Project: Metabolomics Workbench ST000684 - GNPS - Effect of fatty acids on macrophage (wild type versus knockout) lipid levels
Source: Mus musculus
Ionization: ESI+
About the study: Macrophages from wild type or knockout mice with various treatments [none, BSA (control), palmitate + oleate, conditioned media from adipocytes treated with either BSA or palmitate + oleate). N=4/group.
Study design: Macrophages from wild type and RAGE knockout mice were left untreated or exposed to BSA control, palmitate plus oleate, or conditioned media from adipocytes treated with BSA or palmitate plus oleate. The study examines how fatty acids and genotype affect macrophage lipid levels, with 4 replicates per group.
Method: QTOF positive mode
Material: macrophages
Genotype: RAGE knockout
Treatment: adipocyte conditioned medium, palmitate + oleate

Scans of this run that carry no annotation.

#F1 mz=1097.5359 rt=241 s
HIGH (>40%): 885.3699. MID (10-40%): 886.3729 / 902.3948. LOW (<10%): 902.9023 / 903.3986.

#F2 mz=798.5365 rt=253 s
HIGH (>40%): 391.2836 / 798.5449. MID (10-40%): 149.0227 / 780.5488. LOW (<10%): 167.0324 / 184.0732 / 279.1597.

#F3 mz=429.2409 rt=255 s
HIGH (>40%): 429.2404. LOW (<10%): 59.0614 / 88.1131 / 157.1032 / 189.1648 / 295.1984 / 314.2654 / 394.3379 / 411.3195 / 411.3424 / 411.3746 / 412.3306 / 412.3865.

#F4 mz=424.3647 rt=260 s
HIGH (>40%): 239.1479 / 424.3684. MID (10-40%): 133.0860 / 323.2218 / 407.3311 / 407.3554 / 407.3936. LOW (<10%): 59.0630 / 89.0610 / 149.0191 / 151.0993 / 177.1048 / 195.1163 / 210.1480 / 262.9864 / 360.2852 / 363.9244 / 389.3387 / 392.3549 / 406.3107 / 406.3855 / 407.2297.

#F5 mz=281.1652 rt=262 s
HIGH (>40%): 149.0227 / 150.0258 / 151.0282. MID (10-40%): 207.0899 / 281.1632. LOW (<10%): 206.0880.

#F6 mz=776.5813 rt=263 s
HIGH (>40%): 776.5740. MID (10-40%): 184.0725 / 758.5640. LOW (<10%): 591.4959 / 617.5122 / 635.4919 / 635.5150 / 658.4492.

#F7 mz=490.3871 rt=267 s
HIGH (>40%): 490.3853. MID (10-40%): 100.1128 / 455.3517. LOW (<10%): 55.0703 / 212.1348 / 341.3177 / 362.2886 / 391.3038 / 417.3553 / 430.2515 / 441.3609 / 472.3647 / 473.2563.

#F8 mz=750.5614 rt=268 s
HIGH (>40%): 750.5619. MID (10-40%): 184.0717 / 413.2649. LOW (<10%): 163.0734 / 301.1408 / 360.1888 / 391.2776 / 732.5226.

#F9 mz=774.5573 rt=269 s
HIGH (>40%): 774.5618. MID (10-40%): 184.0712 / 756.5541. LOW (<10%): 293.2274 / 496.2912 / 505.4661 / 589.4929 / 633.4982 / 633.5243 / 658.4636 / 738.4725.

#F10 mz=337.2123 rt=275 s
HIGH (>40%): 59.0628 / 337.2137.

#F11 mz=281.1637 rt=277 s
HIGH (>40%): 149.0222 / 150.0253 / 151.0280. MID (10-40%): 207.0892 / 281.1646. LOW (<10%): 121.0271 / 205.0876 / 206.0889.

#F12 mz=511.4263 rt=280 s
HIGH (>40%): 511.4299. MID (10-40%): 69.0461 / 493.4289. LOW (<10%): 59.0622 / 88.1122 / 165.0889 / 287.1047 / 293.1940 / 325.2133 / 476.2154 / 476.2361 / 493.4822 / 494.2450 / 494.4515.

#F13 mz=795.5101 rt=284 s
HIGH (>40%): 311.2581 / 517.4730. MID (10-40%): 387.2892 / 737.4996. LOW (<10%): 777.5131.

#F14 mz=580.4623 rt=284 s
HIGH (>40%): 301.1405 / 302.1436 / 580.4670. LOW (<10%): 59.0639.

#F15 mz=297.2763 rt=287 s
HIGH (>40%): 149.0224 / 150.0258. MID (10-40%): 206.0882 / 280.1613 / 297.2793. LOW (<10%): 205.0862.

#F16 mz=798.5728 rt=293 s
HIGH (>40%): 798.5613. MID (10-40%): 391.2834 / 780.5515. LOW (<10%): 149.0228 / 167.0327 / 184.0719 / 279.1587 / 657.5258 / 739.4921.

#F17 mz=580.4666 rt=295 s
HIGH (>40%): 301.1412 / 302.1439. MID (10-40%): 59.0636. LOW (<10%): 578.5886.

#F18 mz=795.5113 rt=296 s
HIGH (>40%): 517.4750. MID (10-40%): 311.2579 / 313.2747 / 339.2877 / 359.2560 / 385.2764 / 610.4943 / 737.5072 / 777.5225. LOW (<10%): 337.2670 / 387.2922 / 413.2693 / 777.4832.

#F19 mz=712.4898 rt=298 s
HIGH (>40%): 712.4937. LOW (<10%): 88.1094 / 146.9797 / 184.0739 / 456.3056 / 507.4467 / 529.4072 / 529.4398 / 571.4641 / 597.4565 / 621.3925 / 631.5595 / 652.4640 / 653.3984 / 653.4267 / 653.4874 / 695.4327 / 695.4904 / 710.2464 / 710.8295.

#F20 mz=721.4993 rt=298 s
HIGH (>40%): 721.5086. MID (10-40%): 311.2586 / 313.2725 / 536.4708. LOW (<10%): 184.0715 / 285.2397 / 285.2531 / 314.1416 / 339.2870 / 359.2557 / 443.3026 / 535.4783 / 549.4774 / 549.4896 / 606.5278 / 606.5542 / 661.4029 / 661.4607 / 685.4827 / 703.4863 / 703.5089 / 703.5757.

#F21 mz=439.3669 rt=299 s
HIGH (>40%): 439.3658. MID (10-40%): 59.0646 / 88.1138 / 422.3725. LOW (<10%): 102.0896 / 102.1259 / 123.1214 / 151.1458 / 239.1534 / 341.3104 / 352.3605 / 357.2563 / 379.1197 / 398.2944 / 407.3435 / 422.3868.

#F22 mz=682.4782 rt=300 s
HIGH (>40%): 623.4786 / 682.4786. MID (10-40%): 319.2284 / 499.4852. LOW (<10%): 203.1777 / 227.1832 / 364.2417 / 364.2658 / 438.3246 / 498.4775 / 549.3799 / 567.4970 / 567.5528 / 622.4584 / 622.4878 / 664.4759 / 665.4277.

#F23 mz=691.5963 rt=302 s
HIGH (>40%): 413.2657 / 691.5966. MID (10-40%): 184.0721 / 301.1393.

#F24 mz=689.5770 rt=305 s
HIGH (>40%): 689.5697. MID (10-40%): 184.0729. LOW (<10%): 133.0838 / 150.0249 / 185.0814 / 280.1548 / 350.3503 / 392.2774 / 393.2962 / 397.2030 / 398.2557 / 488.5068 / 503.3151 / 591.4770 / 654.4712 / 654.4995 / 654.5148 / 678.4868 / 678.5337 / 679.4993.

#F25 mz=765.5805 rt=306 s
HIGH (>40%): 311.2585 / 312.2621 / 339.2901 / 340.2937 / 748.5211. MID (10-40%): 576.5067 / 730.5110. LOW (<10%): 678.5051 / 712.5027.

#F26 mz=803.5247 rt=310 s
HIGH (>40%): 339.2880 / 803.5327. MID (10-40%): 385.2710 / 413.2662 / 785.5034. LOW (<10%): 184.0719 / 378.3090.

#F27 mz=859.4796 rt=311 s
HIGH (>40%): 859.4778. MID (10-40%): 503.1875 / 519.4929. LOW (<10%): 184.0706 / 413.2744 / 457.2139 / 520.4876 / 521.2012 / 521.2281 / 599.5008 / 603.5302 / 674.4944 / 674.5283 / 799.5500 / 801.5657 / 801.6041 / 841.6317.

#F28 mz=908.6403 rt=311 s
HIGH (>40%): 518.4783 / 519.4848 / 850.5753. MID (10-40%): 88.1113 / 184.0702 / 339.2776 / 483.4322 / 517.4806 / 520.5018 / 648.4952 / 702.5564 / 726.5038 / 848.4780 / 850.6047 / 850.6345 / 891.5500. LOW (<10%): 389.3094 / 724.5266 / 832.5739 / 832.6196 / 890.6530 / 891.5807.

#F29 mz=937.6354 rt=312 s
HIGH (>40%): 879.5804 / 937.6423. MID (10-40%): 519.4885.

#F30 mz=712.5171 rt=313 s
HIGH (>40%): 712.5233. MID (10-40%): 184.0727 / 523.4706. LOW (<10%): 571.4391 / 571.4710 / 653.4643 / 695.4363 / 695.4908 / 701.5510 / 704.5129.

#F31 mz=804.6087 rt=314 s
HIGH (>40%): 804.6096. MID (10-40%): 184.0724. LOW (<10%): 185.0746 / 339.2880 / 340.2901 / 385.2713 / 386.2764 / 413.2635 / 414.2685 / 619.5287 / 704.5212 / 746.5609 / 760.4895 / 786.5070 / 786.5419 / 786.5947.

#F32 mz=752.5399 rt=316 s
HIGH (>40%): 184.0737 / 313.2733 / 325.2734 / 339.2903 / 735.5192. MID (10-40%): 299.2577 / 311.2583 / 327.2899 / 563.5359 / 717.5004 / 726.5042. LOW (<10%): 474.4000 / 563.5093 / 565.5328 / 567.5519 / 611.4989 / 699.5080 / 704.5325 / 734.5034.

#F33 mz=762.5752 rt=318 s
HIGH (>40%): 704.5216. MID (10-40%): 184.0729 / 762.5727. LOW (<10%): 577.5086 / 621.5425.

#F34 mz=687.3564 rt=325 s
HIGH (>40%): 149.0222 / 279.1564 / 391.2823 / 392.2841 / 546.4575. MID (10-40%): 150.0275 / 167.0316 / 184.0711 / 205.0935 / 261.1535 / 280.1602 / 545.4667 / 669.5912. LOW (<10%): 168.0334 / 344.0133 / 391.3054 / 507.5469 / 546.5002 / 652.5591.

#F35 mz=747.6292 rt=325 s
HIGH (>40%): 184.0733 / 575.5019 / 689.5613. LOW (<10%): 185.0767.

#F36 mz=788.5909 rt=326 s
HIGH (>40%): 730.5366. MID (10-40%): 184.0730 / 788.5890. LOW (<10%): 599.5015.

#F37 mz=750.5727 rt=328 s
HIGH (>40%): 692.5231 / 750.5638. MID (10-40%): 184.0729 / 565.5335.

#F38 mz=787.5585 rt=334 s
HIGH (>40%): 602.5223. MID (10-40%): 601.5149.

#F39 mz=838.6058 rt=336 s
HIGH (>40%): 780.5543. MID (10-40%): 184.0736 / 838.6047. LOW (<10%): 653.5417.

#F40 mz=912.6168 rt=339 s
HIGH (>40%): 854.5706. MID (10-40%): 184.0715 / 635.5392 / 895.5635. LOW (<10%): 781.5452.

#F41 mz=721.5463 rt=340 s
HIGH (>40%): 721.5497. MID (10-40%): 184.0733. LOW (<10%): 185.0757 / 186.0775 / 536.5164 / 606.5544.

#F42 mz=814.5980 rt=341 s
HIGH (>40%): 756.5521 / 814.5931. MID (10-40%): 184.0733. LOW (<10%): 629.5415.

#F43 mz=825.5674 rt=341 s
HIGH (>40%): 339.2876 / 389.3055 / 825.5669. MID (10-40%): 626.5195 / 640.5385. LOW (<10%): 184.0729 / 297.2585 / 598.5001 / 624.4745 / 625.5143 / 639.5361 / 653.5443 / 807.5291 / 807.5850.

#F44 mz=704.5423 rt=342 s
HIGH (>40%): 184.0722 / 185.0744. MID (10-40%): 686.5669. LOW (<10%): 124.9995 / 184.9614 / 702.3317.

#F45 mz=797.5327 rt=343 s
HIGH (>40%): 797.5367. MID (10-40%): 184.0730 / 459.2474. LOW (<10%): 185.0759 / 339.2906 / 341.3047 / 342.2865 / 361.2723 / 612.5165 / 612.5490 / 613.5107 / 613.5389 / 656.5252 / 656.5414 / 779.5457 / 795.0199.

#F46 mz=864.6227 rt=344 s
HIGH (>40%): 806.5692. MID (10-40%): 184.0724. LOW (<10%): 521.5090 / 587.5465 / 846.6270.

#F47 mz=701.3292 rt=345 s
HIGH (>40%): 184.0717. MID (10-40%): 560.4647 / 683.6030. LOW (<10%): 642.5659.

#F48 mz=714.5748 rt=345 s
HIGH (>40%): 573.4881 / 703.5753. MID (10-40%): 184.0728 / 542.4911 / 666.4827 / 704.5786. LOW (<10%): 667.4845.

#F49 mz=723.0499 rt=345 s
HIGH (>40%): 723.0507. MID (10-40%): 184.0726. LOW (<10%): 185.0767 / 186.0771 / 280.2657 / 462.7962 / 502.4951 / 503.5012 / 520.5130 / 521.5150 / 551.5103 / 666.4865 / 682.5382 / 683.4568 / 693.5117 / 694.0139 / 703.5793 / 720.6172 / 720.7372.

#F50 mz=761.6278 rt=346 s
HIGH (>40%): 703.5757. MID (10-40%): 184.0732 / 761.6251. LOW (<10%): 577.5135.

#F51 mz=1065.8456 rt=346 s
HIGH (>40%): 703.5758 / 725.5530. MID (10-40%): 184.0731 / 666.4803 / 704.5727 / 726.5601 / 1065.8500.

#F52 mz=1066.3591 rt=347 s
HIGH (>40%): 703.5739 / 704.5787 / 725.5579 / 1066.3486. MID (10-40%): 184.0729 / 666.4845 / 726.5621. LOW (<10%): 542.4905 / 667.4897 / 705.5836 / 727.5613.

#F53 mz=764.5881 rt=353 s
HIGH (>40%): 579.5255 / 623.5030 / 706.5399. MID (10-40%): 184.0734 / 577.5170 / 578.5233.

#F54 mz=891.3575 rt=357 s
HIGH (>40%): 891.3530. MID (10-40%): 733.5577 / 831.5535 / 833.6021. LOW (<10%): 184.0833 / 628.5429 / 629.5391 / 629.5631 / 630.5480 / 631.5342 / 651.5256 / 732.5654 / 734.5475 / 748.6109 / 749.6153 / 751.5642 / 752.0174 / 752.5311 / 806.5628 / 833.5695 / 874.3956 / 874.5876.

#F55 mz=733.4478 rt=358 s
HIGH (>40%): 184.0733 / 185.0756. MID (10-40%): 125.0004 / 731.2181. LOW (<10%): 86.0980 / 184.9628.

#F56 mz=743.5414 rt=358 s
HIGH (>40%): 732.5514. MID (10-40%): 184.0735 / 695.4639 / 733.5549. LOW (<10%): 571.4703.

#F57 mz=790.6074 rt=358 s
HIGH (>40%): 732.5541. MID (10-40%): 184.0734 / 790.6023. LOW (<10%): 369.3526 / 605.5411.

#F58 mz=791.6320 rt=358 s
HIGH (>40%): 733.5581. MID (10-40%): 184.0737. LOW (<10%): 732.5536.

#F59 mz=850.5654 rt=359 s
HIGH (>40%): 651.5359 / 850.5600. MID (10-40%): 732.5573. LOW (<10%): 184.0734 / 733.5551 / 763.4574.

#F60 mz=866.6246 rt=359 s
HIGH (>40%): 808.5767 / 866.6275. MID (10-40%): 184.0734. LOW (<10%): 807.5711.
